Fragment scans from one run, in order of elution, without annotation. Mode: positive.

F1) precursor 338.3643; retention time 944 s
322.326	48
321.351	48
321.320	100
304.311	35
269.135	38
264.024	33
257.134	31
231.178	33
205.196	51
193.016	49
173.177	33
156.141	47
151.148	32
149.131	31
148.961	33
139.110	34
135.112	45
111.102	32
101.075	31
97.104	72
95.086	45
89.061	34

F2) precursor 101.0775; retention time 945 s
98.005	96
87.925	26
82.065	100
73.939	26
70.038	26

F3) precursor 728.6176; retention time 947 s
712.575	4
711.553	28
710.648	5
710.555	86
566.517	9
549.509	25
548.537	7
548.503	51
532.509	8
531.496	6
530.497	18
368.326	6
338.302	5
294.276	11
277.270	23
277.252	5
276.268	100
272.257	17
264.273	4
259.243	9
135.117	4
133.103	7

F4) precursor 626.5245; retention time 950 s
610.458	5
609.543	5
609.451	7
457.251	4
427.096	4
381.325	4
371.099	6
335.251	4
327.051	5
322.106	4
307.167	4
285.014	9
284.263	21
283.265	100
282.280	7
261.215	6
226.047	4
215.017	5
133.088	5
127.093	4
95.086	6
89.064	7

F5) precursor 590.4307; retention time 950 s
573.419	4
573.381	15
572.534	3
572.379	40
429.333	7
428.336	19
412.333	6
411.329	18
410.399	5
410.326	100
392.312	7
380.315	4
374.302	7
157.107	4
156.117	4
156.106	4
156.098	6
138.092	36
126.090	13
110.095	3
94.074	4
82.065	7

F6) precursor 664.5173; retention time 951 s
511.371	20
395.270	24
337.230	29
322.728	19
322.252	19
313.723	31
285.204	34
284.702	83
261.166	27
257.161	21
233.185	27
215.167	40
203.127	36
199.132	43
175.136	47
157.124	28
145.084	31
140.074	28
117.087	24
115.141	19
115.077	41
87.044	100

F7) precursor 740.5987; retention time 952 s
723.543	4
600.509	3
599.503	4
311.280	3
310.282	17
309.337	5
309.319	6
309.278	100
177.112	4
175.140	3
133.085	3

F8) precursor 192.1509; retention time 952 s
176.070	5
174.123	6
173.072	5
169.947	4
160.103	5
149.118	6
137.023	5
135.046	54
134.089	5
134.065	7
133.067	70
129.064	6
123.963	7
122.037	4
108.901	11
107.046	14
106.068	8
105.070	100
94.041	5
90.052	9
79.055	4
77.040	5

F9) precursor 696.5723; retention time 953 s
696.582	3
680.500	4
679.506	8
310.282	19
309.328	4
309.279	100
133.081	4

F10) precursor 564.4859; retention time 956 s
549.423	4
548.425	5
547.423	13
310.282	22
309.329	4
309.279	100
309.250	3

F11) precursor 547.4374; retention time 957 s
529.355	3
381.059	5
346.170	6
337.167	5
324.153	10
323.171	11
323.150	52
323.128	5
309.281	4
306.152	7
306.139	11
305.137	100
298.345	5
211.042	3
211.021	16
194.014	10
193.048	4
193.015	81

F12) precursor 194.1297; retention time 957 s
192.142	15
182.984	6
165.043	6
165.019	12
163.114	10
160.047	9
136.048	20
135.080	6
135.043	100
134.823	5
133.065	36
131.086	6
123.978	7
119.086	7
118.039	6
107.048	47
106.073	5
105.068	34
103.055	6
95.046	6
89.056	6
89.037	7

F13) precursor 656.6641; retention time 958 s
640.616	6
639.624	17
639.603	14
638.684	11
638.608	65
638.581	7
621.584	11
620.602	9
310.281	11
300.288	23
292.300	8
283.284	20
282.280	100
270.285	12
270.268	6
265.274	13
265.255	17
264.300	7
264.268	33
252.271	10
95.089	8
86.061	6

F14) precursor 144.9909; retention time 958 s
131.962	3
123.964	40
122.965	4
121.966	100

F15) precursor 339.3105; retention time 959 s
303.313	47
299.161	47
296.297	47
287.211	53
281.116	57
278.877	51
270.271	45
265.209	47
257.068	53
241.176	55
237.086	55
223.110	55
214.067	47
191.189	53
179.068	49
171.170	49
171.138	100
163.139	47
125.095	47
123.115	53
96.093	45
89.061	47

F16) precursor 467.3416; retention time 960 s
467.344	88
465.157	48
451.344	38
419.079	66
388.324	39
373.201	38
347.062	45
341.252	39
338.810	39
328.834	38
327.112	38
318.275	49
283.177	74
240.233	37
178.123	39
178.090	39
149.042	48
149.023	39
145.063	37
107.968	38
89.059	100
85.098	39

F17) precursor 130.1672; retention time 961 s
121.977	100
121.966	35
92.046	79
76.068	12

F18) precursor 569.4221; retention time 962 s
567.632	65
567.463	48
567.306	51
567.241	62
567.172	55
436.703	57
423.350	79
407.054	46
405.157	49
385.189	63
340.314	48
328.207	100
282.270	45
279.031	51
269.004	45
265.254	45
262.841	45
232.979	57
232.038	49
221.141	48
212.029	45
155.105	63

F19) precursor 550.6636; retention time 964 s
550.667	74
548.392	16
418.112	18
323.151	27
323.140	31
307.159	21
307.143	18
306.193	25
306.169	16
306.145	44
305.138	51
299.340	16
298.348	100
297.279	25
296.331	27
284.704	23
261.170	30
233.174	18
193.013	81
165.116	15
107.968	20
87.044	32

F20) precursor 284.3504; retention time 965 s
252.917	78
249.946	84
241.245	81
239.103	87
236.881	100
235.918	69
227.906	94
226.180	87
224.875	91
211.056	100
208.895	75
194.098	87
181.090	81
178.056	72
153.992	78
152.988	69
152.066	75
148.963	87
147.136	69
107.967	87
95.086	91
89.060	87

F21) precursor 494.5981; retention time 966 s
478.514	15
459.814	20
455.320	19
451.361	26
400.787	26
350.057	15
341.073	35
338.816	15
334.051	16
327.251	16
325.318	17
299.343	20
298.354	15
283.261	30
271.319	24
270.317	100
268.309	15
200.865	17
187.071	15
164.992	15
133.088	14
107.967	20

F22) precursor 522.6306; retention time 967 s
520.579	33
518.060	27
503.137	33
499.812	27
496.834	74
495.841	94
495.806	50
477.827	44
461.427	29
439.870	26
405.339	29
402.087	29
400.790	40
399.791	100
327.203	35
309.280	39
307.023	26
298.349	55
284.264	45
271.069	26
270.315	91
213.094	27

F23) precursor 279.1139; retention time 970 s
248.906	8
220.064	28
219.059	72
215.168	8
208.029	8
202.047	7
201.049	27
183.052	7
183.036	35
173.052	11
172.047	8
171.038	30
170.025	6
167.989	9
152.068	8
150.026	33
149.023	100
133.077	7
133.019	18
121.030	13
96.008	8
77.038	6

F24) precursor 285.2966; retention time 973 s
268.304	47
268.124	44
252.078	60
240.872	51
231.900	100
228.965	46
225.191	53
222.971	44
210.021	47
209.117	56
196.123	60
183.042	44
179.085	47
169.090	56
165.093	61
161.021	51
136.064	49
133.100	60
133.092	56
113.060	58
106.137	54
102.073	56

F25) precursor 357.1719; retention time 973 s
357.173	85
355.287	100
355.252	51
355.140	35
341.170	41
327.054	32
323.983	30
321.198	30
301.171	35
297.242	38
288.156	33
251.124	30
245.976	39
243.079	34
239.157	32
228.197	33
219.057	35
201.137	35
152.062	41
139.120	42
124.111	32
103.075	30

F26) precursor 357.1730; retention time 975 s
355.269	33
355.246	29
355.177	46
355.159	53
339.318	25
327.072	44
327.055	100
301.140	27
283.166	28
267.037	26
253.200	27
245.187	25
221.146	29
214.132	25
207.175	28
189.013	34
184.979	31
184.054	28
181.065	27
173.076	27
133.090	30
103.072	30

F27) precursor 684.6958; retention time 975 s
667.653	33
667.634	34
666.637	93
664.464	43
653.461	45
496.270	43
457.073	38
429.093	37
329.324	42
328.323	59
313.269	49
310.312	97
293.295	41
293.281	97
292.300	92
291.210	31
282.269	46
265.272	35
264.267	100
222.994	32
192.148	59
175.133	90

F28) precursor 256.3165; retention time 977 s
239.150	17
237.104	14
222.108	17
213.962	16
212.112	19
212.078	14
211.158	23
197.095	14
196.114	18
184.081	17
167.111	22
166.077	26
148.140	21
145.182	21
144.177	100
143.165	21
139.074	19
138.144	12
130.166	17
120.077	19
111.117	19
89.057	20

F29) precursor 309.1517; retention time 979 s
307.261	55
294.282	63
293.173	55
291.134	53
262.131	63
256.131	71
248.166	55
247.202	63
228.195	76
210.121	100
208.133	71
190.126	61
186.126	61
149.180	58
140.065	79
121.961	61
118.977	55
117.956	82
106.951	55
95.090	76
82.945	71
79.055	58

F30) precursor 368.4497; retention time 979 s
366.213	81
353.345	73
352.266	78
351.313	86
349.096	76
341.184	76
339.213	70
329.177	100
326.058	76
274.262	100
246.846	68
226.153	100
218.102	73
215.197	84
208.095	68
165.089	86
149.957	100
141.130	84
120.077	81
117.091	97
109.026	73
93.077	89
